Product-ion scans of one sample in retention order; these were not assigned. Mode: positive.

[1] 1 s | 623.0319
269.9227,0.042 | 289.9306,0.047
331.9432,0.081 | 351.9518,0.068
353.9455,0.041 | 393.9647,0.173
413.9708,0.085 | 415.9670,0.117
455.9828,0.156 | 457.9790,0.054
475.9896,0.162 | 477.9855,0.303
540.0041,0.841 | 541.0073,0.086
558.0148,0.267 | 623.0317,1.000

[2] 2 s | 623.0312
287.9360,0.035 | 289.9340,0.043
291.9262,0.034 | 331.9456,0.084
351.9510,0.064 | 373.9584,0.035
393.9643,0.179 | 413.9714,0.102
415.9659,0.109 | 455.9830,0.119
457.9776,0.049 | 475.9903,0.173
477.9854,0.286 | 478.9823,0.038
540.0046,0.763 | 541.0078,0.097
558.0151,0.272 | 559.0184,0.035
623.0315,1.000

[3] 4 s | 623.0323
289.9309,0.063 | 331.9437,0.100
351.9502,0.068 | 391.9692,0.040
393.9641,0.190 | 413.9716,0.132
415.9662,0.105 | 455.9810,0.146
457.9745,0.056 | 475.9891,0.200
477.9860,0.311 | 478.9806,0.038
540.0040,0.885 | 541.0068,0.099
558.0161,0.270 | 623.0317,1.000

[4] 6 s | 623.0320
289.9326,0.059 | 331.9449,0.104
351.9500,0.071 | 393.9629,0.176
413.9699,0.107 | 415.9679,0.102
455.9841,0.134 | 457.9782,0.050
475.9899,0.173 | 477.9833,0.301
540.0034,0.774 | 541.0084,0.083
558.0151,0.287 | 623.0325,1.000

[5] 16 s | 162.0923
60.0518,0.023 | 77.0098,0.023
85.0008,0.398 | 86.0057,0.024
93.0314,0.018 | 94.0392,0.017
102.0656,0.761 | 103.0136,0.620
103.0683,0.052 | 104.0176,0.037
118.0425,0.052 | 119.0473,0.039
122.0354,0.038 | 162.0923,1.000

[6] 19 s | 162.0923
65.0103,0.029 | 77.0100,0.454
79.0265,0.051 | 85.0008,0.461
86.0048,0.028 | 91.0278,0.139
94.0385,0.082 | 95.0228,1.000
102.0658,0.683 | 103.0133,0.602
104.0165,0.048 | 105.0195,0.336
106.0389,0.108 | 118.0408,0.090
119.0264,0.121 | 119.0484,0.088
120.0338,0.082 | 120.0576,0.030
122.0343,0.035 | 123.0202,0.338
135.0217,0.231 | 162.0922,0.698

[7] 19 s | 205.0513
84.0161,0.035 | 84.0549,0.043
85.0012,1.000 | 86.0045,0.070
105.0190,0.022 | 112.0503,0.044
120.0562,0.043 | 121.0607,0.122
129.0537,0.047 | 138.0309,0.040
142.0289,0.021 | 144.0448,0.033
144.0813,0.127 | 145.0259,0.053
167.0709,0.043 | 185.0841,0.043

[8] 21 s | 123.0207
67.0256,0.036 | 77.0105,1.000
78.0098,0.130 | 79.0132,0.027
80.0223,0.187 | 81.0286,0.025
91.0271,0.052 | 94.0148,0.059
95.0233,0.724 | 96.0250,0.086
102.0203,0.028 | 103.0287,0.075
105.0196,0.586 | 106.0229,0.051
109.0286,0.041

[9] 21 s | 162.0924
77.0102,0.328 | 91.0278,0.149
95.0229,1.000 | 102.0658,0.024
103.0289,0.069 | 105.0193,0.256
106.0403,0.058 | 119.0251,0.078
120.0326,0.070 | 123.0206,0.475
135.0226,0.037 | 147.0215,0.027
162.0915,0.029

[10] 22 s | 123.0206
65.0094,0.023 | 77.0103,1.000
78.0126,0.138 | 80.0210,0.055
91.0273,0.080 | 92.0315,0.035
93.0092,0.023 | 94.0150,0.090
95.0223,0.536 | 96.0255,0.091
103.0290,0.086 | 105.0197,0.657
106.0226,0.070 | 109.0292,0.032
121.0392,0.025 | 123.0200,0.062

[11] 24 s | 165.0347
77.0101,0.378 | 91.0277,0.165
95.0232,1.000 | 96.0275,0.072
103.0290,0.070 | 105.0198,0.245
106.0213,0.021 | 106.0391,0.042
119.0250,0.099 | 120.0328,0.109
121.0291,0.021 | 123.0204,0.488
124.0243,0.033 | 147.0225,0.037

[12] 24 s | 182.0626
77.0104,0.094 | 78.0147,0.021
91.0274,0.282 | 94.0385,0.034
95.0229,0.637 | 96.0271,0.037
103.0282,0.044 | 105.0191,0.101
106.0167,0.102 | 107.0228,0.044
118.0424,0.022 | 119.0252,0.155
120.0222,0.027 | 121.0388,0.026
122.0357,0.233 | 123.0205,1.000
124.0246,0.100 | 136.0528,0.131
138.0092,0.021 | 147.0220,0.052
182.0614,0.057

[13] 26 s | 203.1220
70.0356,1.000 | 71.0207,0.043
84.0160,0.042 | 86.0703,0.146
110.0713,0.042 | 115.0623,0.086
116.0468,0.359 | 117.0501,0.054
118.0412,0.037 | 120.0583,0.040
123.0213,0.042 | 186.0947,0.049

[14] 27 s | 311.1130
84.0168,0.161 | 95.0229,0.068
121.0413,0.027 | 123.0205,1.000
124.0242,0.066 | 130.0271,0.453
131.0302,0.020 | 147.0226,0.020
147.0551,0.079 | 165.0344,0.227

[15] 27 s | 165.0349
77.0103,0.041 | 84.9310,0.022
95.0225,0.116 | 105.0185,0.034
106.0399,1.000 | 107.0429,0.039
120.0222,0.021 | 120.0554,0.023
123.0204,0.057 | 151.0412,0.162

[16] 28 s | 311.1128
84.0167,0.147 | 95.0231,0.065
121.0052,0.034 | 123.0206,1.000
124.0243,0.067 | 130.0270,0.472
131.0301,0.022 | 147.0225,0.026
147.0551,0.082 | 165.0350,0.221
166.0382,0.022

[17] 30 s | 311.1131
84.0167,0.148 | 95.0227,0.073
101.0449,0.020 | 121.0049,0.263
121.0419,0.027 | 122.0374,0.025
123.0205,1.000 | 124.0241,0.054
130.0270,0.433 | 131.0303,0.024
147.0229,0.035 | 147.0546,0.073
165.0343,0.235 | 309.1708,0.053

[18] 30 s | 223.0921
91.0275,0.099 | 95.0226,0.086
106.0396,0.042 | 107.0476,0.031
108.0557,0.034 | 117.0333,0.221
118.0407,0.141 | 119.0254,0.138
119.0485,0.063 | 120.0564,0.057
123.0206,0.529 | 124.0239,0.029
132.0580,1.000 | 133.0601,0.106
134.0611,0.046 | 136.0530,0.161
159.0711,0.048 | 160.0556,0.278
162.0597,0.145 | 164.0502,0.317
177.0832,0.863 | 178.0854,0.073

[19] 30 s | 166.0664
77.0103,0.032 | 79.0262,0.024
93.0302,0.052 | 94.0385,0.044
95.0233,0.063 | 103.0285,0.081
106.0400,1.000 | 107.0434,0.080
119.0487,0.022 | 120.0223,0.025
120.0567,0.142 | 121.0391,0.026
121.0599,0.025 | 151.0417,0.131
166.0669,0.029

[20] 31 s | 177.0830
79.0263,0.056 | 91.0279,0.548
103.0308,0.055 | 106.0402,0.463
107.0244,0.135 | 107.0484,0.114
115.0302,0.044 | 117.0332,1.000
118.0391,0.375 | 119.0476,0.131
120.0563,0.233 | 130.0426,0.083
131.0504,0.078 | 132.0581,0.904
133.0546,0.604 | 134.0612,0.339
135.0445,0.236 | 136.0519,0.090
147.0709,0.096 | 148.0787,0.045
162.0584,0.323 | 177.0822,0.161

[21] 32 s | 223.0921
91.0277,0.115 | 93.0311,0.036
95.0230,0.109 | 106.0396,0.043
107.0244,0.039 | 108.0562,0.042
117.0334,0.251 | 118.0406,0.145
119.0257,0.127 | 119.0482,0.060
120.0565,0.054 | 123.0205,0.516
132.0582,1.000 | 133.0607,0.100
134.0625,0.054 | 136.0531,0.147
159.0710,0.050 | 160.0555,0.258
162.0590,0.156 | 164.0505,0.293
177.0832,0.685 | 178.0860,0.061

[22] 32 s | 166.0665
77.0101,0.062 | 79.0264,0.047
91.0275,0.080 | 93.0430,0.061
95.0231,0.037 | 103.0286,0.704
104.0322,0.061 | 105.0194,0.050
106.0399,0.066 | 107.0237,0.023
120.0570,1.000 | 121.0602,0.101

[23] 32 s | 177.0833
91.0272,0.558 | 92.0327,0.066
103.0281,0.049 | 106.0398,0.459
107.0239,0.112 | 107.0477,0.137
116.0264,0.052 | 117.0333,1.000
118.0401,0.350 | 119.0296,0.129
119.0465,0.189 | 120.0562,0.263
130.0425,0.068 | 131.0497,0.067
132.0578,0.835 | 133.0544,0.572
134.0364,0.048 | 134.0621,0.293
135.0449,0.198 | 136.0493,0.065
162.0593,0.331 | 177.0821,0.080

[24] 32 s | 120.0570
77.0100,0.695 | 91.0278,0.647
92.0336,0.059 | 95.0218,0.328
102.0199,0.155 | 103.0293,1.000
104.0337,0.062 | 105.0192,0.442
118.0443,0.052 | 120.0566,0.284

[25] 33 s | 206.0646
91.0278,0.133 | 93.0317,0.092
95.0230,0.688 | 98.0698,0.132
103.0293,0.075 | 106.0386,0.172
107.0248,0.084 | 108.0567,0.069
117.0368,0.114 | 118.0407,0.093
119.0254,0.087 | 119.0491,0.225
123.0200,1.000 | 132.0582,0.297
133.0647,0.107 | 134.0363,0.082
136.0529,0.202 | 145.0318,0.069
158.0374,0.067 | 159.0491,0.082
160.0547,0.281 | 164.0515,0.146

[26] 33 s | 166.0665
77.0104,0.084 | 79.0260,0.053
91.0273,0.093 | 93.0431,0.072
95.0230,0.049 | 103.0288,0.868
104.0325,0.070 | 105.0197,0.068
106.0401,0.027 | 118.0418,0.022
119.0497,0.022 | 120.0569,1.000
121.0603,0.107 | 132.0452,0.024

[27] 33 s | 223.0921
91.0274,0.101 | 95.0230,0.112
106.0411,0.031 | 107.0241,0.028
108.0558,0.033 | 117.0334,0.225
118.0400,0.141 | 119.0258,0.123
119.0484,0.058 | 120.0576,0.036
123.0204,0.487 | 132.0581,1.000
133.0605,0.107 | 134.0617,0.059
136.0531,0.171 | 159.0713,0.045
160.0554,0.255 | 162.0587,0.159
164.0503,0.271 | 177.0833,0.761
178.0668,0.066 | 178.0862,0.063

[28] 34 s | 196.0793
93.0307,0.031 | 94.0384,0.205
120.0200,0.112 | 121.0275,0.087
122.0362,1.000 | 123.0401,0.069
136.0531,0.308 | 137.0372,0.141
196.0787,0.078

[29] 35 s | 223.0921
91.0272,0.108 | 95.0224,0.107
106.0414,0.045 | 108.0562,0.067
117.0333,0.222 | 118.0409,0.176
119.0253,0.113 | 119.0485,0.093
123.0207,0.533 | 132.0580,1.000
133.0611,0.119 | 134.0620,0.045
136.0532,0.165 | 146.0375,0.046
159.0723,0.049 | 160.0555,0.232
162.0589,0.141 | 164.0506,0.323
165.0535,0.039 | 177.0830,0.737
178.0681,0.095 | 178.0839,0.068

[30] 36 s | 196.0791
94.0385,0.227 | 107.0245,0.026
120.0204,0.059 | 121.0057,0.030
121.0271,0.083 | 122.0362,1.000
123.0397,0.042 | 136.0533,0.245
137.0375,0.209 | 137.0582,0.034
138.0394,0.029 | 196.0792,0.051

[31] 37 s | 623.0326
269.9255,0.037 | 289.9319,0.046
331.9439,0.079 | 351.9515,0.045
393.9637,0.186 | 413.9709,0.082
415.9665,0.095 | 455.9839,0.128
457.9792,0.040 | 475.9884,0.126
477.9852,0.276 | 540.0036,0.784
541.0085,0.080 | 558.0128,0.255
623.0310,1.000

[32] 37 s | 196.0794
77.0079,0.042 | 91.0260,0.045
93.0320,0.050 | 94.0386,0.260
95.0221,0.039 | 105.0182,0.041
120.0207,0.122 | 121.0043,0.044
121.0297,0.089 | 122.0368,1.000
123.0383,0.089 | 136.0543,0.278
137.0371,0.558 | 138.0425,0.040
152.0486,0.027 | 196.0806,0.036

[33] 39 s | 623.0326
289.9320,0.047 | 331.9444,0.052
351.9511,0.059 | 393.9629,0.136
413.9697,0.091 | 415.9680,0.106
455.9829,0.133 | 457.9832,0.055
475.9908,0.137 | 477.9854,0.246
478.9788,0.035 | 540.0048,0.688
541.0059,0.073 | 558.0161,0.247
623.0315,1.000

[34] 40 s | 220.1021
67.0243,0.060 | 69.9994,0.173
72.0150,0.080 | 72.9992,0.060
83.0213,0.078 | 85.0376,0.237
86.0701,0.054 | 90.0277,0.519
95.0230,0.314 | 96.0547,0.204
97.9974,0.599 | 103.0508,0.051
112.0505,0.044 | 113.0355,0.077
116.0105,0.062 | 124.0530,1.000
125.0559,0.096 | 130.0629,0.049
142.0639,0.337 | 166.0690,0.055
184.0784,0.327 | 202.0907,0.266

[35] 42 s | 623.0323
289.9326,0.051 | 331.9417,0.088
351.9509,0.043 | 353.9468,0.036
393.9637,0.169 | 413.9688,0.100
415.9666,0.127 | 455.9843,0.154
475.9882,0.154 | 477.9854,0.268
478.9824,0.043 | 540.0042,0.791
541.0095,0.078 | 558.0143,0.242
623.0319,1.000

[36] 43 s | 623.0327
269.9275,0.044 | 289.9332,0.044
331.9453,0.070 | 351.9505,0.059
353.9474,0.052 | 393.9628,0.160
413.9697,0.088 | 415.9656,0.137
455.9829,0.157 | 457.9797,0.060
475.9901,0.199 | 477.9859,0.338
540.0032,0.823 | 541.0068,0.091
558.0175,0.283 | 559.0170,0.042
623.0306,1.000

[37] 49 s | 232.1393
85.0008,1.000 | 86.0667,0.072
138.9842,0.051 | 144.0780,0.107
159.0820,0.051 | 173.0648,0.087
232.1397,0.133

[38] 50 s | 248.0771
84.0181,0.031 | 95.0231,0.134
105.0205,0.032 | 118.0422,0.029
121.0419,0.029 | 123.0205,1.000
124.0244,0.081 | 125.0261,0.025
158.0761,0.047 | 165.0353,0.105
166.0366,0.041 | 173.0015,0.026
175.0033,0.025

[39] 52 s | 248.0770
77.0088,0.029 | 84.0167,0.030
95.0202,0.104 | 120.0191,0.035
123.0212,1.000 | 124.0261,0.029
130.0400,0.033 | 135.0684,0.030
143.0509,0.031 | 152.9293,0.030
157.0679,0.032 | 158.0764,0.088
159.0812,0.033 | 165.0338,0.117
170.0801,0.094 | 171.0852,0.031
184.0956,0.041

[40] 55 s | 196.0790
77.0102,0.043 | 91.0274,0.032
94.0388,0.055 | 105.0095,0.033
106.0408,0.022 | 107.0485,0.076
120.0328,0.296 | 121.0291,0.051
122.0366,1.000 | 123.0381,0.068
136.0532,0.120 | 147.0210,0.034
152.0266,0.042 | 196.0786,0.180

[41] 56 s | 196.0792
77.0099,0.026 | 90.0204,0.035
91.0261,0.034 | 94.0384,0.034
105.0087,0.043 | 106.0403,0.026
107.0479,0.068 | 120.0327,0.263
121.0312,0.057 | 122.0363,1.000
123.0397,0.076 | 134.0373,0.022
136.0530,0.110 | 147.0223,0.025
152.0262,0.029 | 165.0583,0.021
196.0791,0.147

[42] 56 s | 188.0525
91.0273,0.167 | 97.9422,0.023
115.0296,0.299 | 116.0368,0.080
117.0331,0.165 | 118.0411,1.000
118.9164,0.025 | 119.0460,0.064
142.0410,0.168 | 143.0511,0.665
144.0585,0.315 | 145.0436,0.022
146.0380,0.314 | 155.0406,0.073
160.0531,0.025 | 170.0411,0.117
188.0509,0.025

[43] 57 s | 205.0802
91.0274,0.085 | 115.0301,0.220
116.0333,0.029 | 117.0352,0.088
118.0409,1.000 | 119.0451,0.102
130.0413,0.178 | 131.0487,0.026
132.0586,0.267 | 142.0431,0.197
143.0514,0.366 | 144.0587,0.377
145.0623,0.031 | 146.0388,0.890
147.0421,0.068 | 155.0396,0.042
159.0715,0.125 | 160.0777,0.021
170.0405,0.145 | 188.0529,0.142

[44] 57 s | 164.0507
77.0095,0.028 | 84.9322,0.046
92.0257,0.062 | 93.0312,0.057
95.0221,0.117 | 103.0315,0.025
104.0253,0.055 | 105.0191,0.055
106.0409,0.177 | 119.0505,0.032
120.0208,1.000 | 121.0277,0.539
122.0303,0.039 | 123.0201,0.062
136.0531,0.333 | 137.0578,0.022
164.0516,0.047

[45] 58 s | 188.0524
90.0220,0.021 | 91.0269,0.171
115.0296,0.499 | 116.0369,0.042
117.0333,0.203 | 118.0414,1.000
119.0442,0.109 | 127.0314,0.037
142.0432,0.234 | 143.0514,0.570
144.0595,0.219 | 146.0392,0.259
147.0419,0.021 | 155.0393,0.038
170.0406,0.116

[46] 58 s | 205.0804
91.0280,0.059 | 115.0298,0.206
116.0334,0.032 | 117.0345,0.124
118.0412,1.000 | 119.0439,0.078
130.0418,0.173 | 132.0585,0.336
133.0614,0.028 | 142.0427,0.223
143.0512,0.438 | 144.0590,0.406
145.0630,0.042 | 146.0386,0.907
147.0435,0.056 | 155.0407,0.048
159.0715,0.169 | 170.0400,0.199
171.0439,0.027 | 188.0525,0.152

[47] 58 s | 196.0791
77.0108,0.028 | 90.0198,0.052
94.0384,0.084 | 105.0091,0.056
106.0119,0.025 | 106.0401,0.026
107.0480,0.048 | 119.0258,0.036
120.0333,0.306 | 121.0320,0.104
122.0152,0.023 | 122.0365,1.000
123.0389,0.068 | 131.9961,0.057
133.0143,0.024 | 136.0289,0.034
136.0550,0.132 | 137.0613,0.047
152.0257,0.064 | 154.0522,0.021
158.9908,0.024 | 196.0794,0.250

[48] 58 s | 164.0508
77.0117,0.056 | 84.9371,0.092
89.0097,0.081 | 93.0310,0.057
95.0247,0.157 | 104.0275,0.098
106.0406,0.302 | 118.0432,0.055
120.0202,1.000 | 121.0282,0.335
122.0310,0.056 | 136.0533,0.259

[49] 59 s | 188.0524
85.0387,0.036 | 90.0196,0.033
91.0286,0.130 | 96.0541,0.029
115.0297,0.413 | 116.0238,0.067
116.0385,0.103 | 117.0339,0.179
118.0410,1.000 | 119.0451,0.095
126.0683,0.032 | 142.0428,0.304
143.0506,0.567 | 144.0567,0.289
145.0415,0.034 | 146.0379,0.142
155.0385,0.052 | 170.0402,0.051

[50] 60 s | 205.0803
91.0274,0.077 | 115.0296,0.173
116.0346,0.039 | 117.0333,0.130
118.0407,0.864 | 119.0445,0.111
122.0375,0.022 | 127.0308,0.024
130.0426,0.142 | 131.0517,0.027
132.0583,0.331 | 142.0431,0.194
143.0513,0.372 | 144.0583,0.318
145.0474,0.029 | 145.0624,0.031
146.0383,1.000 | 147.0422,0.090
155.0407,0.037 | 159.0716,0.219
170.0416,0.133 | 188.0508,0.102

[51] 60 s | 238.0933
91.0270,0.083 | 103.0268,0.064
104.0255,0.044 | 105.0445,0.305
107.0234,0.031 | 115.0290,0.123
117.0326,0.131 | 119.0486,0.083
120.0563,0.125 | 130.0408,0.130
131.0505,0.054 | 132.0580,1.000
133.0596,0.092 | 135.0583,0.094
149.0384,0.033 | 150.0702,0.051
175.0548,0.030 | 192.0844,0.329
193.0887,0.090 | 200.9089,0.030

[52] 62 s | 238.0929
105.0446,0.239 | 119.0497,0.165
120.0597,0.104 | 121.0418,0.055
130.0436,0.129 | 132.0586,1.000
135.0215,0.110 | 153.0516,0.068
192.0842,0.277

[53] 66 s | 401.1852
84.0170,0.124 | 106.0403,0.222
121.0408,0.229 | 134.0748,0.168
138.0692,0.834 | 145.0425,0.115
150.0707,0.575 | 162.0705,1.000
163.0565,0.402 | 177.0714,0.928
180.0829,0.247 | 194.1000,0.729
217.0830,0.160 | 245.1125,0.142
263.1286,0.115 | 273.1118,0.188
274.1060,0.114 | 291.1205,0.576
305.1373,0.117 | 309.1344,0.172
323.1481,0.130 | 341.1626,0.418

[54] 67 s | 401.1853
84.0166,0.277 | 106.0395,0.231
121.0414,0.236 | 124.0528,0.195
130.0269,0.267 | 132.0570,0.176
134.0739,0.197 | 135.0571,0.188
138.0691,0.949 | 150.0704,0.391
162.0707,1.000 | 163.0552,0.583
176.0878,0.229 | 177.0721,0.855
180.0836,0.401 | 194.0998,0.617
235.0911,0.168 | 245.1153,0.169
273.1120,0.210 | 291.1218,0.634
309.1346,0.278 | 341.1613,0.383

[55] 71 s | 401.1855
84.0175,0.143 | 106.0406,0.197
121.0411,0.185 | 124.0517,0.139
129.0431,0.147 | 130.0276,0.176
134.0729,0.144 | 138.0691,0.751
150.0698,0.435 | 162.0712,1.000
163.0559,0.384 | 176.0879,0.155
177.0723,0.619 | 180.0823,0.373
194.1001,0.641 | 217.0801,0.135
245.1152,0.237 | 273.1127,0.167
291.1219,0.479 | 309.1340,0.182
323.1487,0.167 | 341.1606,0.276

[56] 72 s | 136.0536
65.0077,0.035 | 92.0222,0.160
93.0313,0.059 | 110.0342,0.029
120.0209,1.000 | 121.0264,0.123
122.0327,0.031 | 136.0520,0.059

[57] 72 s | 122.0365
67.0244,0.037 | 77.0101,1.000
78.0122,0.049 | 80.0199,0.041
92.0203,0.091 | 93.0311,0.902
94.0378,0.585 | 95.0226,0.325
95.0430,0.037 | 105.0199,0.662
106.0228,0.058 | 120.0192,0.061
122.0374,0.115

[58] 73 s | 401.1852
106.0405,0.162 | 121.0405,0.161
124.0522,0.119 | 130.0274,0.145
134.0744,0.126 | 135.0582,0.111
138.0694,1.000 | 150.0701,0.506
162.0710,0.889 | 163.0554,0.462
177.0717,0.636 | 180.0827,0.281
194.0993,0.682 | 195.0842,0.130
217.0807,0.138 | 245.1147,0.224
273.1084,0.148 | 274.0953,0.144
291.1213,0.461 | 309.1339,0.136
323.1525,0.148 | 341.1595,0.365

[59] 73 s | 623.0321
289.9311,0.036 | 331.9435,0.099
333.9383,0.037 | 351.9496,0.065
353.9475,0.053 | 393.9613,0.108
413.9704,0.099 | 415.9654,0.073
455.9837,0.125 | 457.9806,0.045
475.9903,0.172 | 477.9869,0.260
478.9871,0.040 | 540.0033,0.720
541.0060,0.085 | 558.0139,0.217
623.0310,1.000

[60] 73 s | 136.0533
92.0237,0.149 | 120.0206,1.000
121.0269,0.214 | 136.0527,0.028

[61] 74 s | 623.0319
289.9291,0.040 | 331.9442,0.067
351.9509,0.038 | 393.9638,0.162
395.9572,0.041 | 413.9716,0.097
415.9677,0.083 | 455.9834,0.137
457.9785,0.063 | 475.9895,0.161
477.9856,0.287 | 540.0033,0.774
541.0063,0.078 | 558.0150,0.239
623.0316,1.000

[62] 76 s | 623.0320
269.9253,0.044 | 289.9300,0.056
291.9261,0.040 | 331.9436,0.072
333.9431,0.039 | 351.9514,0.058
353.9474,0.049 | 393.9622,0.176
413.9701,0.113 | 415.9657,0.110
455.9816,0.126 | 457.9801,0.049
475.9886,0.180 | 477.9854,0.306
540.0034,0.807 | 541.0052,0.105
558.0139,0.277 | 559.0145,0.038
623.0317,1.000

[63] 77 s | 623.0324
287.9328,0.037 | 289.9321,0.073
331.9406,0.089 | 351.9526,0.050
353.9483,0.037 | 373.9571,0.038
393.9640,0.213 | 413.9717,0.119
415.9654,0.112 | 455.9843,0.155
457.9824,0.059 | 475.9885,0.199
477.9860,0.319 | 478.9878,0.037
540.0039,0.824 | 541.0077,0.096
558.0132,0.278 | 623.0323,1.000

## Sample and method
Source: Pisolithus arhizus
MS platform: impact HD
Material: mushroom fruiting body tissue
Extract: methanol
Setting: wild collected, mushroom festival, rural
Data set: Mount Pisgah Mushrooms 2019 Samples
Repository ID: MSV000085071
